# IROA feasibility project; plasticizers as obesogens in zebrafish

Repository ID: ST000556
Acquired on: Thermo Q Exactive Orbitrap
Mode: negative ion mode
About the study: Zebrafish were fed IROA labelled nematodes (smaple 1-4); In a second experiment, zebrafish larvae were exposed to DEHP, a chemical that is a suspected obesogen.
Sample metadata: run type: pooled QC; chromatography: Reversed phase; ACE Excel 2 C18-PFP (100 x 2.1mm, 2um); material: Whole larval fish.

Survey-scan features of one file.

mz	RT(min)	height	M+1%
376.973	0.65	3.0e4	-
752.623	0.65	3.0e4	-
401.031	0.65	2.6e4	-
727.117	0.65	1.5e4	-
925.142	0.65	1.5e4	-
701.112	0.65	1.2e5	-
475.077	0.65	1.2e5	-
352.988	0.65	1.2e5	-
648.092	0.65	1.2e5	-
664.068	0.65	8.9e4	-
163.999	0.65	8.7e4	-
717.085	0.65	8.6e4	-
422.051	0.65	7.9e4	-
300.974	0.65	7.6e4	-
560.041	0.65	6.8e4	-
805.139	0.65	6.6e4	-
616.148	0.65	6.5e4	-
249.022	0.65	6.5e4	-
500.992	0.65	5.9e4	-
699.102	0.65	5.8e4	-
140.018	0.65	5.5e4	-
631.112	0.65	5.4e4	-
577.014	0.65	5.1e4	-
683.128	0.65	4.9e4	-
669.163	0.65	4.3e4	-
367.007	0.65	4.1e4	-
351.033	0.65	3.8e4	-
404.001	0.65	3.3e4	-
803.129	0.65	3.2e4	-
524.001	0.65	3.2e4	-
628.030	0.65	3.1e4	-
197.022	0.65	2.6e4	-
344.023	0.65	2.6e4	-
720.175	0.65	1.6e4	-
355.079	0.65	1.3e5	-
302.051	0.65	1.3e5	-
632.119	0.65	1.3e5	-
527.086	0.65	1.1e5	-
407.092	0.65	1.1e5	-
310.999	0.65	1.0e5	-
665.068	0.65	1.0e5	-
684.137	0.65	9.8e4	-
508.027	0.65	9.3e4	-
511.117	0.65	8.6e4	-
612.055	0.65	8.5e4	-
595.069	0.65	7.4e4	-
318.024	0.65	6.4e4	-
525.003	0.65	6.2e4	-
526.076	0.65	5.4e4	-
629.033	0.65	5.4e4	-
872.127	0.65	5.1e4	-
473.050	0.65	4.8e4	-
371.054	0.65	4.7e4	-
510.106	0.65	4.6e4	-
735.145	0.65	4.5e4	-
559.029	0.65	4.5e4	-
578.093	0.65	4.3e4	-
490.037	0.65	4.2e4	-
767.086	0.65	4.2e4	-
789.163	0.65	4.0e4	-
788.165	0.65	3.7e4	-
668.163	0.65	3.6e4	-
674.099	0.65	3.2e4	-
630.106	0.65	3.2e4	-
457.078	0.65	3.1e4	-
715.079	0.65	3.0e4	-
646.080	0.65	3.0e4	-
471.035	0.65	3.0e4	-
281.983	0.65	2.9e4	-
708.594	0.65	2.5e4	-
693.126	0.65	2.4e4	-
351.986	0.65	1.6e4	-
658.129	0.65	1.6e4	-
916.147	0.65	1.5e4	-
613.055	0.66	1.3e5	-
459.105	0.66	1.2e5	-
249.035	0.66	1.1e5	-
700.110	0.66	9.3e4	48
752.125	0.66	8.2e4	-
617.150	0.66	8.0e4	-
753.123	0.66	7.6e4	-
345.026	0.66	6.7e4	-
456.014	0.66	6.5e4	-
474.065	0.66	6.5e4	-
820.107	0.66	6.0e4	73
804.134	0.66	6.0e4	54
768.094	0.66	6.0e4	-
716.079	0.66	5.6e4	-
507.002	0.66	5.1e4	-
563.126	0.66	5.1e4	-
681.041	0.66	4.8e4	-
718.627	0.66	4.8e4	-
419.021	0.66	4.7e4	-
542.053	0.66	4.6e4	-
354.062	0.66	4.6e4	-
751.118	0.66	4.4e4	-
368.022	0.66	4.3e4	-
404.062	0.66	4.1e4	-
857.153	0.66	4.0e4	-
744.138	0.66	3.8e4	101
